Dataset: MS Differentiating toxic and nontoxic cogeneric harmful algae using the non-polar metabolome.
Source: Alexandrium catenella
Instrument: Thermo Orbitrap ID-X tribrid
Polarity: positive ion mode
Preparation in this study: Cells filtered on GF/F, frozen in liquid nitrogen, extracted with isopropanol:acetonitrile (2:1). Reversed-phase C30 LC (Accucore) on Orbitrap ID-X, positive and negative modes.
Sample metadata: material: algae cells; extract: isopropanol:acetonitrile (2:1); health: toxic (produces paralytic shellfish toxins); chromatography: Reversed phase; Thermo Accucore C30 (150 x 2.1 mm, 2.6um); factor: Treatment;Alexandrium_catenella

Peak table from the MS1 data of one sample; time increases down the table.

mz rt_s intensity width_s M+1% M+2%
748.534 143 5.9e5 5 - -
545.403 143 5.6e5 4 - -
878.615 143 5.0e5 4 49 -
748.407 143 4.5e5 3 - -
452.395 144 3.1e6 3 27 -
846.573 144 1.7e6 8 59 -
374.307 144 1.7e6 2 22 -
844.521 144 1.4e6 7 57 -
850.604 144 1.2e6 3 50 -
1010.656 144 1.1e6 3 63 28
670.510 144 8.2e5 3 41 -
1015.612 144 7.4e5 4 61 -
732.616 144 7.0e5 5 - -
831.466 144 6.0e5 4 59 -
353.266 144 4.0e6 3 19 -
457.350 144 3.7e6 3 24 -
815.527 144 2.4e6 3 54 10
864.583 144 1.3e6 4 51 11
798.573 144 1.2e6 3 67 -
712.515 144 1.1e6 3 - -
683.544 144 9.8e5 3 - -
340.394 144 8.6e5 3 - -
1360.070 144 8.2e5 2 86 -
675.466 144 7.2e5 3 45 -
348.311 144 7.1e5 3 - -
599.410 144 6.8e5 6 - -
713.585 144 5.5e5 4 - -
173.448 144 5.5e5 9 - -
868.524 144 4.6e5 3 - -
814.584 144 4.4e5 4 - -
1359.073 144 4.2e5 2 - -
713.511 145 3.9e6 3 47 8
708.544 145 3.9e6 3 - -
685.578 145 2.9e6 3 - -
703.588 145 2.3e6 3 - -
408.308 145 2.1e6 4 - -
374.307 145 2.1e6 2 18 18
406.329 145 1.6e6 5 25 -
774.594 145 1.5e6 3 34 -
848.588 145 1.4e6 4 51 -
331.284 145 1.4e6 3 22 -
846.536 145 1.4e6 4 69 -
427.195 145 1.3e6 3 26 -
313.274 145 1.2e6 4 25 -
920.586 145 1.1e6 4 88 -
828.526 145 1.0e6 5 59 -
626.484 145 9.1e5 3 51 -
674.463 145 8.9e5 4 - -
828.547 145 7.9e5 3 62 75
707.503 145 7.3e5 3 48 -
679.418 145 7.1e5 3 40 -
851.492 145 7.0e5 4 54 -
631.439 145 6.9e5 2 - -
779.549 145 6.7e5 2 - -
533.255 145 6.2e5 3 - -
854.576 145 5.7e5 3 45 -
809.568 145 4.9e5 2 - -
835.495 145 4.5e5 2 - -
373.311 145 4.3e5 3 - -
413.324 145 3.1e6 3 31 -
408.368 145 2.4e6 4 28 -
730.568 145 1.8e6 3 39 -
391.342 145 1.3e6 3 32 -
582.407 145 1.1e6 4 - -
833.481 145 9.6e5 4 44 -
1760.086 145 8.9e5 3 81 -
587.413 145 8.0e5 2 - -
735.523 145 7.9e5 3 - -
1743.059 145 5.5e5 4 89 53
827.583 145 5.4e5 3 75 -
902.614 146 4.4e6 6 63 18
822.534 146 3.6e6 3 50 18
654.437 146 1.4e6 4 47 -
659.392 146 1.1e6 3 48 -
338.342 146 9.8e5 10 25 -
940.651 146 9.6e5 4 63 -
714.605 146 9.0e5 5 46 -
228.196 146 8.6e5 10 - -
845.594 146 5.9e5 4 60 -
691.497 146 5.7e5 2 - -
964.719 146 5.2e5 6 76 -
638.442 146 5.1e5 7 48 -
826.604 146 4.9e5 2 58 -
908.661 146 3.5e6 3 56 22
643.436 146 3.1e6 3 39 10
686.542 146 2.3e6 3 41 10
347.316 146 2.0e6 3 17 -
364.342 146 1.9e6 3 21 -
625.425 146 1.8e6 4 58 11
582.458 146 1.2e6 3 25 -
897.562 146 1.0e6 6 - -
950.708 146 1.0e6 4 58 -
565.404 146 9.7e5 4 47 -
861.543 146 8.8e5 2 54 39
369.298 146 7.7e5 3 - -
409.312 146 6.6e5 4 - -
760.536 146 6.5e5 7 53 23
643.397 146 6.5e5 4 43 -
740.552 146 6.3e5 4 44 -
778.502 146 6.0e5 2 - -
628.195 146 5.6e5 3 - -
702.552 146 5.2e5 3 - -
1275.820 146 5.2e5 3 72 -
717.545 146 5.0e5 3 46 -
1002.680 147 2.0e6 3 58 26
900.599 147 1.9e6 3 59 -
879.554 147 8.8e5 2 71 25
1016.696 147 8.0e5 3 68 -
915.575 147 7.6e5 3 - -
774.552 147 7.1e5 3 71 -
543.387 147 6.4e5 2 - -
812.589 147 6.0e5 7 56 -
641.381 147 5.2e5 3 46 -
915.595 147 4.4e5 3 73 -
1052.767 147 4.4e5 2 - -
914.591 147 4.2e5 3 - -
642.515 147 3.0e6 3 39 -
538.431 147 1.1e6 3 30 -
392.374 147 7.0e5 3 - -
430.353 147 5.3e5 3 - -
800.567 148 3.3e6 3 52 -
494.405 148 9.5e5 3 29 -
696.526 148 9.4e5 4 56 -
384.347 148 7.2e5 13 - -
608.473 148 6.4e5 3 - -
303.289 148 5.6e5 3 - -
499.361 148 4.2e5 3 - -
598.489 149 3.7e6 3 34 6
926.635 149 9.1e5 4 60 26
664.478 149 5.9e5 4 48 54
742.526 149 5.9e5 3 - -
866.578 149 5.7e5 3 51 -
746.521 149 4.2e5 5 64 -
883.570 149 1.6e6 4 45 -
878.614 149 1.5e6 4 53 -
906.645 149 1.3e6 4 56 12
902.395 149 1.3e6 4 46 14
688.494 149 6.2e5 4 44 -
972.473 149 5.5e5 3 59 -
554.463 150 3.5e6 4 36 5
930.426 150 6.6e5 3 75 -
429.405 150 5.8e5 7 - -
920.688 150 4.6e5 3 42 -
764.487 150 5.7e5 3 50 32
700.478 150 5.2e5 4 58 -
876.662 150 5.2e5 3 42 -
431.384 151 3.0e6 8 23 3
652.500 151 1.2e6 3 39 -
862.604 151 8.2e5 8 - -
473.431 151 8.0e5 7 41 -
844.593 151 6.9e5 5 - -
566.463 151 6.4e5 3 26 -
822.528 151 5.1e5 3 - -
770.557 151 4.3e5 5 60 -
510.436 151 4.7e6 3 30 3
868.570 151 3.0e6 4 60 30
940.651 151 1.3e6 3 59 18
756.541 151 7.5e5 3 53 -
832.636 151 7.1e5 3 44 -
784.476 151 4.2e5 3 56 -
780.541 152 3.2e6 3 48 12
742.583 152 1.2e6 3 44 -
728.510 152 6.6e5 7 48 -
788.610 152 6.2e5 3 36 -
466.410 152 4.0e6 3 29 -
852.620 152 2.6e6 3 54 14
814.568 152 4.2e5 4 - -
786.552 153 4.5e6 7 51 -
494.442 153 6.7e5 3 40 -
312.326 154 1.5e6 4 21 -
608.473 154 8.4e5 3 37 -
744.584 154 7.1e5 3 40 -
522.436 154 7.0e5 3 40 -
471.366 154 6.3e5 4 25 -
628.472 154 6.3e5 3 51 -
819.523 154 5.3e5 4 54 -
422.384 154 2.3e6 3 26 -
700.557 154 7.7e5 2 38 -
405.357 154 6.8e5 3 29 -
450.415 154 6.5e5 3 - -
836.544 154 4.4e5 5 56 -
714.446 154 4.2e5 3 46 -
926.636 155 2.0e6 4 69 16
830.578 155 1.3e6 4 47 -
848.588 155 1.0e6 4 59 -
427.339 155 9.0e5 3 - -
802.477 155 8.0e5 3 33 -
830.563 155 1.8e6 2 58 -
790.574 155 1.0e6 8 - -
605.420 155 5.9e5 4 47 -
328.321 155 5.7e5 3 - -
919.546 155 5.0e5 4 75 -
728.567 156 4.5e6 3 43 12
974.583 156 3.0e6 4 66 -
813.536 156 1.1e6 3 38 -
1880.026 156 9.2e5 3 120 67
972.549 156 6.9e5 4 87 16
835.518 156 6.1e5 2 - -
1016.631 156 5.9e5 3 57 -
173.448 156 5.3e5 4 - -
